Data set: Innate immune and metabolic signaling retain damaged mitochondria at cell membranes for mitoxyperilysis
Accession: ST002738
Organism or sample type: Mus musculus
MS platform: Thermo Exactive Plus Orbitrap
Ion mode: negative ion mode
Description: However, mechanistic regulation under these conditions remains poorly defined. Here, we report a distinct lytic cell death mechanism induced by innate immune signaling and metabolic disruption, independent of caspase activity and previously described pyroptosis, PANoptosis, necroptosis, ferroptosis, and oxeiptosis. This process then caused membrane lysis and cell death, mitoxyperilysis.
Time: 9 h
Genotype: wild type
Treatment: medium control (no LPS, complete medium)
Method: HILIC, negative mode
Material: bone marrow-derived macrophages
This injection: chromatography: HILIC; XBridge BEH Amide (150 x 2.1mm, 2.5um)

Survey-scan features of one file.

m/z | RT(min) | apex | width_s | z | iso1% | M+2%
227.165 | 5.20 | 4.4e5 | 14 | - | - | -
281.059 | 5.20 | 2.0e5 | 11 | - | - | -
187.061 | 5.20 | 1.9e5 | 19 | - | - | -
335.108 | 5.24 | 1.2e6 | 7 | - | - | -
169.087 | 5.24 | 1.1e6 | 11 | - | - | -
265.075 | 5.24 | 9.1e5 | 11 | - | - | -
173.082 | 5.24 | 8.7e5 | 11 | - | - | -
281.248 | 5.24 | 8.5e5 | 31 | - | - | -
334.115 | 5.24 | 8.3e5 | 11 | - | - | -
426.341 | 5.24 | 8.2e5 | 7 | - | - | -
269.139 | 5.24 | 7.5e5 | 9 | - | - | -
170.082 | 5.24 | 7.1e5 | 9 | - | - | -
199.098 | 5.24 | 7.1e5 | 9 | - | - | -
229.144 | 5.24 | 6.8e5 | 14 | - | - | -
171.066 | 5.24 | 6.7e5 | 14 | - | - | -
179.035 | 5.24 | 6.0e5 | 11 | - | - | -
365.164 | 5.24 | 6.0e5 | 9 | - | - | -
111.009 | 5.24 | 5.5e5 | 11 | - | - | -
356.263 | 5.24 | 5.5e5 | 7 | - | - | -
200.986 | 5.24 | 5.3e5 | 11 | - | - | -
91.633 | 5.24 | 5.1e5 | 19 | - | - | -
257.176 | 5.24 | 5.0e5 | 7 | - | - | -
213.113 | 5.24 | 4.9e5 | 9 | - | - | -
127.076 | 5.24 | 4.8e5 | 7 | - | - | -
225.008 | 5.24 | 4.8e5 | 11 | - | - | -
78.986 | 5.24 | 4.5e5 | 16 | - | - | -
75.008 | 5.24 | 4.1e5 | 11 | - | - | -
189.113 | 5.24 | 3.9e5 | 11 | - | - | -
245.103 | 5.24 | 3.6e5 | 14 | - | - | -
125.097 | 5.24 | 3.6e5 | 14 | - | - | -
243.160 | 5.24 | 3.5e5 | 7 | - | - | -
93.034 | 5.24 | 3.5e5 | 11 | - | - | -
227.092 | 5.24 | 3.4e5 | 11 | - | - | -
229.108 | 5.24 | 3.4e5 | 16 | - | - | -
211.098 | 5.24 | 3.3e5 | 14 | - | - | -
111.045 | 5.24 | 3.2e5 | 14 | - | - | -
175.098 | 5.24 | 2.9e5 | 7 | - | - | -
213.077 | 5.24 | 2.6e5 | 14 | - | - | -
143.035 | 5.24 | 2.6e5 | 11 | - | - | -
185.046 | 5.24 | 2.5e5 | 16 | - | - | -
85.066 | 5.24 | 2.3e5 | 11 | - | - | -
245.139 | 5.24 | 2.3e5 | 19 | - | - | -
875.570 | 5.28 | 9.8e5 | 9 | - | - | -
897.554 | 5.28 | 7.5e5 | 7 | - | - | -
99.009 | 5.28 | 7.1e5 | 9 | - | - | -
118.927 | 5.28 | 6.5e5 | 28 | - | - | -
832.515 | 5.28 | 5.0e5 | 7 | - | - | -
819.542 | 5.28 | 4.6e5 | 9 | - | - | -
899.569 | 5.28 | 4.4e5 | 7 | - | - | -
339.200 | 5.28 | 4.0e5 | 16 | - | - | -
61.018 | 5.28 | 3.8e5 | 28 | - | - | -
673.485 | 5.28 | 3.4e5 | 9 | - | - | -
273.127 | 5.28 | 3.3e5 | 28 | - | - | -
341.197 | 5.28 | 3.2e5 | 16 | - | - | -
821.558 | 5.31 | 9.8e5 | 9 | - | - | -
131.035 | 5.31 | 9.4e5 | 24 | - | - | -
117.056 | 5.31 | 9.1e5 | 12 | - | - | -
732.484 | 5.31 | 8.4e5 | 10 | - | - | -
784.517 | 5.31 | 8.1e5 | 7 | 1 | 37 | -
114.934 | 5.31 | 7.1e5 | 26 | - | - | -
849.554 | 5.31 | 6.7e5 | 7 | 1 | 53 | -
72.993 | 5.31 | 5.4e5 | 24 | - | - | -
325.184 | 5.31 | 5.0e5 | 14 | 1 | 16 | -
474.964 | 5.31 | 4.5e5 | 7 | - | - | -
287.994 | 5.31 | 4.0e5 | 12 | - | - | -
782.501 | 5.31 | 3.6e5 | 7 | 1 | 46 | -
805.490 | 5.31 | 3.2e5 | 7 | - | - | -
821.521 | 5.31 | 2.9e5 | 10 | - | - | -
700.531 | 5.31 | 2.2e5 | 12 | 1 | 46 | -
147.066 | 5.31 | 2.2e5 | 7 | - | - | -
339.327 | 5.31 | 2.1e5 | 19 | - | - | -
253.217 | 5.31 | 2.0e5 | 16 | - | - | -
866.578 | 5.31 | 2.0e5 | 7 | - | - | -
742.541 | 5.31 | 1.8e5 | 14 | - | - | -
165.019 | 5.31 | 1.8e5 | 24 | - | - | -
241.012 | 5.31 | 1.7e5 | 10 | - | - | -
149.028 | 5.31 | 1.7e5 | 14 | - | - | -
233.155 | 5.31 | 1.5e5 | 24 | - | - | -
158.028 | 5.31 | 1.5e5 | 12 | - | - | -
750.549 | 5.31 | 1.2e5 | 10 | - | - | -
208.062 | 5.31 | 1.2e5 | 12 | - | - | -
285.126 | 5.31 | 1.2e5 | 7 | - | - | -
844.612 | 5.31 | 1.2e5 | 7 | - | - | -
162.056 | 5.31 | 1.1e5 | 10 | - | - | -
816.579 | 5.31 | 1.0e5 | 10 | - | - | -
114.020 | 5.31 | 9.3e4 | 14 | - | - | -
724.531 | 5.31 | 9.3e4 | 10 | - | - | -
766.543 | 5.31 | 8.4e4 | 12 | - | - | -
147.012 | 5.31 | 8.4e4 | 17 | - | - | -
199.061 | 5.31 | 4.9e4 | 16 | - | - | -
202.109 | 5.35 | 1.1e6 | 14 | - | - | -
60.017 | 5.35 | 1.0e6 | 19 | - | - | -
176.039 | 5.35 | 4.0e5 | 14 | - | - | -
311.169 | 5.35 | 3.8e5 | 16 | - | - | -
135.945 | 5.35 | 2.0e5 | 29 | - | - | -
265.148 | 5.35 | 2.0e5 | 17 | - | - | -
134.866 | 5.35 | 1.8e5 | 17 | - | - | -
136.863 | 5.35 | 1.6e5 | 10 | - | - | -
119.017 | 5.35 | 1.5e5 | 22 | - | - | -
96.960 | 5.35 | 1.4e5 | 22 | - | - | -
185.112 | 5.35 | 8.9e4 | 17 | - | - | -
115.004 | 5.35 | 7.7e4 | 31 | - | - | -
252.096 | 5.35 | 7.4e4 | 7 | - | - | -
176.056 | 5.35 | 7.4e4 | 12 | - | - | -
726.547 | 5.35 | 7.1e4 | 10 | - | - | -
764.548 | 5.35 | 6.4e4 | 10 | - | - | -
134.895 | 5.39 | 1.1e6 | 21 | - | - | -
132.868 | 5.39 | 6.3e5 | 27 | - | - | -
82.954 | 5.39 | 4.1e5 | 33 | - | - | -
117.019 | 5.39 | 2.7e5 | 33 | - | - | -
134.865 | 5.39 | 2.6e5 | 27 | - | - | -
136.892 | 5.39 | 2.6e5 | 21 | - | - | -
116.972 | 5.39 | 1.4e5 | 22 | - | - | -
174.023 | 5.39 | 9.8e4 | 17 | - | - | -
98.061 | 5.39 | 8.3e4 | 10 | - | - | -
311.295 | 5.39 | 8.1e4 | 12 | - | - | -
186.114 | 5.39 | 8.1e4 | 7 | - | - | -
239.092 | 5.39 | 4.3e4 | 15 | - | - | -
155.002 | 5.43 | 3.7e5 | 19 | - | - | -
160.061 | 5.43 | 7.6e4 | 24 | - | - | -
61.982 | 5.43 | 4.5e4 | 10 | - | - | -
212.979 | 5.43 | 3.8e4 | 112 | - | - | -
351.221 | 5.47 | 7.0e4 | 20 | - | - | -
337.236 | 5.47 | 6.6e4 | 20 | - | - | -
365.268 | 5.47 | 4.8e4 | 15 | - | - | -
118.969 | 5.47 | 4.2e4 | 15 | - | - | -
113.061 | 5.47 | 4.0e4 | 12 | - | - | -
379.252 | 5.47 | 4.0e4 | 17 | - | - | -
89.024 | 5.52 | 5.6e5 | 29 | - | - | -
151.040 | 5.52 | 2.2e5 | 15 | - | - | -
303.233 | 5.52 | 1.9e5 | 24 | 1 | 19 | -
134.047 | 5.52 | 1.6e5 | 22 | - | - | -
233.103 | 5.52 | 1.3e5 | 12 | - | - | -
233.028 | 5.52 | 1.1e5 | 22 | - | - | -
143.083 | 5.52 | 6.3e4 | 15 | - | - | -
215.051 | 5.56 | 1.9e5 | 27 | - | - | -
137.941 | 5.56 | 6.5e4 | 29 | - | - | -
79.957 | 5.56 | 3.8e4 | 22 | - | - | -
123.902 | 5.60 | 7.7e5 | 35 | - | - | -
110.976 | 5.60 | 4.1e5 | 118 | - | - | -
125.899 | 5.60 | 2.5e5 | 48 | - | - | -
124.988 | 5.60 | 9.4e4 | 44 | - | - | -
130.931 | 5.60 | 4.5e4 | 15 | - | - | -
125.900 | 5.64 | 4.1e5 | 35 | - | - | -
63.992 | 5.64 | 3.5e5 | 109 | - | - | -
300.039 | 5.64 | 1.3e5 | 12 | 1 | 12 | -
127.897 | 5.64 | 1.3e5 | 42 | - | - | -
143.991 | 5.64 | 6.9e4 | 27 | - | - | -
197.043 | 5.68 | 7.7e4 | 15 | - | - | -
71.050 | 5.68 | 6.6e4 | 20 | - | - | -
213.997 | 5.68 | 5.0e4 | 20 | - | - | -
97.029 | 5.68 | 3.8e4 | 27 | - | - | -
119.947 | 5.72 | 9.1e4 | 22 | - | - | -
200.018 | 5.76 | 4.1e4 | 22 | - | - | -
161.914 | 5.80 | 3.4e5 | 57 | - | - | -
158.871 | 5.80 | 6.6e4 | 25 | - | - | -
201.906 | 5.80 | 4.3e4 | 20 | - | - | -
62.992 | 5.80 | 3.7e4 | 90 | - | - | -
146.966 | 5.85 | 5.9e5 | 85 | - | - | -
61.993 | 5.85 | 5.0e4 | 27 | - | - | -
62.985 | 5.89 | 1.1e5 | 112 | - | - | -
176.817 | 5.97 | 3.8e4 | 22 | - | - | -
169.850 | 6.01 | 3.6e5 | 17 | - | - | -
167.851 | 6.01 | 2.6e5 | 17 | - | - | -
160.843 | 6.01 | 1.5e5 | 12 | - | - | -
163.896 | 6.01 | 1.4e5 | 17 | - | - | -
180.842 | 6.01 | 1.3e5 | 17 | - | - | -
165.894 | 6.01 | 1.2e5 | 17 | - | - | -
178.844 | 6.01 | 1.2e5 | 17 | - | - | -
315.974 | 6.01 | 1.0e5 | 12 | 1 | 13 | 46
171.848 | 6.01 | 9.2e4 | 17 | - | - | -
158.845 | 6.01 | 7.2e4 | 12 | - | - | -
162.841 | 6.01 | 6.4e4 | 12 | - | - | -
182.825 | 6.01 | 6.2e4 | 12 | - | - | -
313.976 | 6.01 | 5.5e4 | 12 | - | - | -
114.936 | 6.05 | 8.4e5 | 107 | - | - | -
116.934 | 6.05 | 4.0e5 | 100 | - | - | -
62.001 | 6.09 | 3.6e4 | 20 | - | - | -
167.038 | 6.14 | 8.6e4 | 37 | 1 | 7 | -
133.992 | 6.18 | 2.1e5 | 32 | 1 | 4 | -
126.905 | 6.18 | 5.3e4 | 17 | - | - | -
79.957 | 6.26 | 4.4e4 | 58 | - | - | -
141.924 | 6.30 | 1.2e5 | 190 | - | - | -
388.253 | 6.39 | 5.3e4 | 35 | 1 | 27 | -
136.991 | 6.43 | 1.2e5 | 42 | - | - | -
131.035 | 6.43 | 4.7e4 | 35 | - | - | -
131.071 | 6.43 | 3.7e4 | 33 | - | - | -
255.233 | 6.47 | 8.4e5 | 55 | 1 | 15 | -
283.264 | 6.47 | 6.4e5 | 53 | 1 | 16 | 2
152.986 | 6.47 | 3.8e5 | 35 | 1 | 2 | 3
141.017 | 6.47 | 1.5e5 | 30 | 1 | 5 | -
135.945 | 6.47 | 1.4e5 | 38 | - | - | -
132.868 | 6.47 | 9.5e4 | 50 | - | - | -
233.027 | 6.47 | 8.3e4 | 67 | 1 | 12 | -
134.865 | 6.47 | 5.5e4 | 50 | - | - | -
362.237 | 6.47 | 4.5e4 | 25 | 1 | 14 | -
121.029 | 6.51 | 9.5e4 | 60 | 1 | 7 | -
158.871 | 6.51 | 4.8e4 | 55 | - | - | -
99.926 | 6.51 | 4.5e4 | 57 | - | - | -
192.989 | 6.68 | 5.3e4 | 18 | - | - | -
227.201 | 6.72 | 4.9e4 | 55 | - | - | -
140.986 | 6.89 | 4.0e5 | 30 | 1 | 1 | -
197.049 | 6.89 | 1.4e5 | 47 | - | - | -
189.018 | 6.89 | 5.9e4 | 27 | - | - | -
126.905 | 6.89 | 5.6e4 | 94 | - | - | -
185.155 | 6.89 | 4.0e4 | 42 | 1 | 12 | -
199.170 | 6.89 | 3.7e4 | 47 | 1 | 15 | -
351.033 | 7.09 | 1.2e5 | 22 | 1 | 21 | -
171.139 | 7.09 | 1.0e5 | 32 | 1 | 14 | -
185.118 | 7.09 | 8.5e4 | 15 | - | - | -
288.991 | 7.14 | 2.8e5 | 10 | - | - | -
229.038 | 7.14 | 2.0e5 | 27 | 1 | 5 | 5
163.896 | 7.14 | 1.7e5 | 15 | - | - | -
165.894 | 7.18 | 1.6e5 | 25 | - | - | -
78.900 | 7.18 | 4.9e4 | 12 | - | - | -
78.937 | 7.18 | 4.5e4 | 17 | - | - | -
61.993 | 7.18 | 4.2e4 | 10 | - | - | -
80.935 | 7.18 | 4.2e4 | 12 | - | - | -
185.012 | 7.22 | 1.5e5 | 30 | - | - | -
78.911 | 7.22 | 7.8e4 | 15 | - | - | -
80.897 | 7.22 | 7.4e4 | 10 | - | - | -
80.908 | 7.22 | 6.6e4 | 12 | - | - | -
78.911 | 7.22 | 6.3e4 | 12 | - | - | -
80.926 | 7.22 | 3.8e4 | 15 | - | - | -
182.840 | 7.22 | 3.8e4 | 15 | - | - | -
100.961 | 7.22 | 3.7e4 | 92 | - | - | -
78.928 | 7.22 | 3.6e4 | 10 | - | - | -
171.848 | 7.26 | 3.3e5 | 20 | - | - | -
126.936 | 7.26 | 2.1e5 | 12 | - | - | -
82.946 | 7.26 | 2.0e5 | 10 | - | - | -
128.933 | 7.26 | 1.8e5 | 12 | - | - | -
248.767 | 7.26 | 1.6e5 | 15 | - | - | -
84.943 | 7.26 | 1.6e5 | 12 | - | - | -
179.844 | 7.26 | 1.5e5 | 12 | - | - | -
220.766 | 7.26 | 1.5e5 | 15 | - | - | -
301.683 | 7.26 | 1.1e5 | 15 | - | - | -
80.936 | 7.26 | 1.0e5 | 15 | - | - | -
78.937 | 7.26 | 1.0e5 | 10 | - | - | -
313.976 | 7.26 | 7.4e4 | 12 | - | - | -
305.679 | 7.26 | 7.4e4 | 12 | - | - | -
246.769 | 7.26 | 7.1e4 | 15 | - | - | -
286.731 | 7.26 | 5.6e4 | 10 | - | - | -
80.924 | 7.26 | 4.4e4 | 22 | - | - | -
198.799 | 7.26 | 3.9e4 | 12 | - | - | -
80.901 | 7.26 | 3.7e4 | 15 | - | - | -
395.053 | 7.26 | 3.6e4 | 15 | - | - | -
158.845 | 7.30 | 8.7e5 | 12 | - | - | -
162.841 | 7.30 | 7.8e5 | 12 | - | - | -
167.851 | 7.30 | 7.4e5 | 20 | - | - | -
180.827 | 7.30 | 6.2e5 | 12 | - | - | -
177.869 | 7.30 | 6.1e5 | 10 | - | - | -
184.823 | 7.30 | 5.4e5 | 12 | - | - | -
222.765 | 7.30 | 3.7e5 | 15 | - | - | -
179.867 | 7.30 | 3.2e5 | 10 | - | - | -
224.762 | 7.30 | 2.8e5 | 12 | - | - | -
175.871 | 7.30 | 2.7e5 | 10 | - | - | -
181.842 | 7.30 | 1.3e5 | 17 | - | - | -
315.974 | 7.30 | 1.1e5 | 15 | - | - | -
274.822 | 7.30 | 1.1e5 | 10 | - | - | -
250.766 | 7.30 | 1.0e5 | 20 | - | - | -
303.681 | 7.30 | 9.5e4 | 15 | - | - | -
165.022 | 7.30 | 9.1e4 | 25 | - | - | -
176.850 | 7.30 | 7.3e4 | 12 | - | - | -
226.761 | 7.30 | 6.4e4 | 15 | - | - | -
82.991 | 7.30 | 6.1e4 | 12 | - | - | -
317.972 | 7.30 | 5.2e4 | 12 | - | - | -
299.685 | 7.30 | 4.4e4 | 10 | - | - | -
76.994 | 7.30 | 4.2e4 | 12 | - | - | -
79.957 | 7.30 | 3.8e4 | 10 | - | - | -
130.930 | 7.30 | 3.7e4 | 12 | - | - | -
167.002 | 7.34 | 1.1e5 | 12 | - | - | -
80.897 | 7.34 | 9.2e4 | 7 | - | - | -
78.926 | 7.34 | 9.0e4 | 15 | - | - | -
194.013 | 7.34 | 7.8e4 | 29 | - | - | -
773.537 | 7.46 | 5.0e5 | 10 | 1 | 44 | -
216.981 | 7.46 | 3.1e5 | 76 | - | - | -
170.997 | 7.46 | 2.9e5 | 29 | - | - | -
167.002 | 7.46 | 1.4e5 | 15 | 1 | 6 | -
745.505 | 7.46 | 1.1e5 | 10 | 1 | 48 | -
151.043 | 7.46 | 5.9e4 | 22 | - | - | -
178.815 | 7.46 | 5.7e4 | 22 | - | - | -
176.817 | 7.46 | 5.3e4 | 20 | - | - | -
771.522 | 7.46 | 4.9e4 | 10 | 1 | 38 | -
747.520 | 7.50 | 1.4e5 | 12 | 1 | 54 | -
281.059 | 7.50 | 9.7e4 | 17 | 2 | 26 | -
775.554 | 7.50 | 6.6e4 | 12 | 1 | 57 | -
143.071 | 7.59 | 3.0e5 | 10 | - | - | -
63.992 | 7.59 | 2.9e5 | 44 | - | - | -
129.092 | 7.59 | 1.4e5 | 25 | 1 | 5 | -
159.066 | 7.59 | 6.7e4 | 25 | - | - | -
80.965 | 7.59 | 4.9e4 | 27 | - | - | -
135.971 | 7.63 | 9.4e5 | 195 | - | - | -
255.233 | 7.63 | 6.8e5 | 34 | 1 | 15 | -
283.264 | 7.63 | 5.5e5 | 32 | 1 | 15 | -
87.009 | 7.63 | 3.2e5 | 44 | - | - | -
157.123 | 7.63 | 2.5e5 | 32 | 1 | 8 | -
158.939 | 7.63 | 1.7e5 | 104 | - | - | -
115.076 | 7.63 | 1.7e5 | 20 | - | - | -
125.929 | 7.63 | 1.5e5 | 193 | - | - | -
171.139 | 7.63 | 1.2e5 | 34 | 1 | 9 | -
281.248 | 7.63 | 1.1e5 | 34 | - | - | -
137.028 | 7.63 | 1.1e5 | 22 | - | - | -
314.025 | 7.63 | 9.8e4 | 15 | 2 | 30 | -
137.024 | 7.63 | 9.2e4 | 42 | - | - | -
143.108 | 7.63 | 8.8e4 | 37 | - | - | -
277.144 | 7.63 | 6.9e4 | 10 | - | - | -
163.040 | 7.63 | 6.8e4 | 20 | - | - | -
137.940 | 7.63 | 6.5e4 | 44 | - | - | -
123.979 | 7.63 | 6.1e4 | 47 | - | - | -
149.061 | 7.63 | 5.3e4 | 32 | - | - | -
185.118 | 7.63 | 5.1e4 | 32 | - | - | -
179.071 | 7.63 | 4.5e4 | 25 | - | - | -
303.233 | 7.63 | 4.4e4 | 37 | 1 | 22 | -
213.150 | 7.63 | 3.7e4 | 10 | - | - | -
199.170 | 7.63 | 3.6e4 | 37 | - | - | -
269.131 | 7.67 | 6.6e5 | 7 | - | - | -
141.017 | 7.67 | 1.1e5 | 29 | - | - | -
143.035 | 7.67 | 1.1e5 | 12 | - | - | -
241.996 | 7.71 | 8.5e5 | 17 | - | - | -
101.061 | 7.71 | 3.6e5 | 20 | 1 | 5 | -
171.103 | 7.71 | 3.0e5 | 29 | 1 | 10 | -
242.994 | 7.71 | 3.0e5 | 17 | 2 | 16 | -
139.999 | 7.71 | 7.9e4 | 66 | - | - | -
183.033 | 7.71 | 7.0e4 | 54 | - | - | -
118.933 | 7.71 | 5.9e4 | 52 | - | - | -
265.075 | 7.71 | 5.5e4 | 44 | - | - | -
169.051 | 7.71 | 4.2e4 | 10 | - | - | -
149.905 | 7.71 | 3.9e4 | 42 | - | - | -
169.087 | 7.75 | 8.5e5 | 24 | 1 | 7 | -
293.175 | 7.75 | 2.4e5 | 88 | - | - | -
242.498 | 7.75 | 1.2e5 | 15 | - | - | -
187.014 | 7.75 | 8.1e4 | 12 | - | - | -
214.033 | 7.75 | 7.7e4 | 12 | - | - | -
211.059 | 7.75 | 7.2e4 | 15 | - | - | -
99.926 | 7.75 | 5.2e4 | 27 | - | - | -
227.201 | 7.75 | 4.5e4 | 39 | - | - | -
155.035 | 7.75 | 4.1e4 | 15 | - | - | -
657.892 | 7.75 | 3.8e4 | 17 | - | - | -
239.059 | 7.79 | 1.6e5 | 39 | - | - | -
145.051 | 7.79 | 1.4e5 | 12 | - | - | -
98.025 | 7.79 | 1.2e5 | 32 | - | - | -
60.017 | 7.79 | 8.1e4 | 32 | - | - | -
127.040 | 7.79 | 5.7e4 | 15 | - | - | -
196.028 | 7.83 | 3.7e5 | 29 | 1 | 8 | 7
151.017 | 7.83 | 3.6e5 | 17 | - | - | -
153.014 | 7.83 | 8.9e4 | 17 | - | - | -
118.990 | 7.83 | 8.3e4 | 12 | - | - | -
115.004 | 7.83 | 6.7e4 | 47 | - | - | -
112.988 | 7.83 | 6.4e4 | 64 | - | - | -
72.993 | 7.83 | 5.8e4 | 32 | - | - | -
96.960 | 7.83 | 5.0e4 | 44 | - | - | -
313.238 | 7.83 | 5.0e4 | 12 | - | - | -
61.018 | 7.83 | 4.8e4 | 15 | - | - | -
178.018 | 7.87 | 1.2e5 | 29 | - | - | -
157.087 | 7.87 | 1.0e5 | 19 | - | - | -
180.842 | 7.87 | 9.6e4 | 17 | - | - | -
78.986 | 7.87 | 6.1e4 | 29 | - | - | -
164.035 | 7.87 | 6.0e4 | 12 | - | - | -
294.179 | 7.87 | 5.6e4 | 37 | - | - | -
267.090 | 7.87 | 5.1e4 | 49 | - | - | -
278.116 | 7.87 | 4.7e4 | 71 | - | - | -
230.997 | 7.87 | 4.3e4 | 29 | - | - | -
297.243 | 7.87 | 4.0e4 | 44 | - | - | -
729.089 | 7.91 | 1.8e5 | 15 | 1 | 52 | 5
375.031 | 7.91 | 1.3e5 | 27 | 1 | 30 | -
79.957 | 7.91 | 1.2e5 | 27 | - | - | -
94.995 | 7.91 | 7.7e4 | 22 | - | - | -
123.012 | 7.91 | 7.0e4 | 61 | - | - | -
765.162 | 7.91 | 6.0e4 | 12 | 1 | 43 | -
248.080 | 7.91 | 5.8e4 | 24 | 2 | 35 | -
79.956 | 7.91 | 5.6e4 | 19 | - | - | -
352.041 | 7.91 | 4.5e4 | 20 | - | - | -
341.197 | 7.91 | 3.7e4 | 24 | - | - | -
452.974 | 7.95 | 7.4e4 | 22 | 1 | 32 | -
124.988 | 7.95 | 4.1e4 | 52 | - | - | -
411.007 | 7.99 | 5.1e5 | 17 | 1 | 18 | 36
438.026 | 7.99 | 1.1e5 | 24 | 1 | 19 | -
87.045 | 7.99 | 1.1e5 | 29 | - | - | -
153.982 | 7.99 | 1.0e5 | 59 | - | - | -
178.844 | 7.99 | 9.6e4 | 15 | - | - | -
183.103 | 7.99 | 6.6e4 | 20 | - | - | -
217.108 | 7.99 | 5.8e4 | 12 | - | - | -
329.152 | 7.99 | 5.1e4 | 146 | - | - | -
160.868 | 7.99 | 4.2e4 | 61 | - | - | -
215.051 | 8.03 | 5.3e5 | 54 | 1 | 13 | -
89.024 | 8.03 | 5.2e5 | 24 | - | - | -
125.900 | 8.03 | 5.0e5 | 96 | - | - | -
179.029 | 8.03 | 2.8e5 | 10 | - | - | -
233.028 | 8.03 | 2.2e5 | 66 | - | - | -
82.954 | 8.03 | 2.0e5 | 142 | - | - | -
134.866 | 8.03 | 1.4e5 | 27 | - | - | -
213.056 | 8.03 | 9.8e4 | 57 | - | - | -
447.078 | 8.03 | 9.4e4 | 17 | 1 | 17 | 32
138.020 | 8.03 | 7.9e4 | 76 | - | - | -
271.227 | 8.03 | 6.8e4 | 37 | 1 | 22 | -
172.999 | 8.03 | 6.7e4 | 17 | - | - | -
173.045 | 8.03 | 5.7e4 | 52 | - | - | -
176.035 | 8.03 | 5.1e4 | 34 | - | - | -
184.000 | 8.03 | 4.1e4 | 34 | - | - | -
171.832 | 8.03 | 4.0e4 | 25 | - | - | -
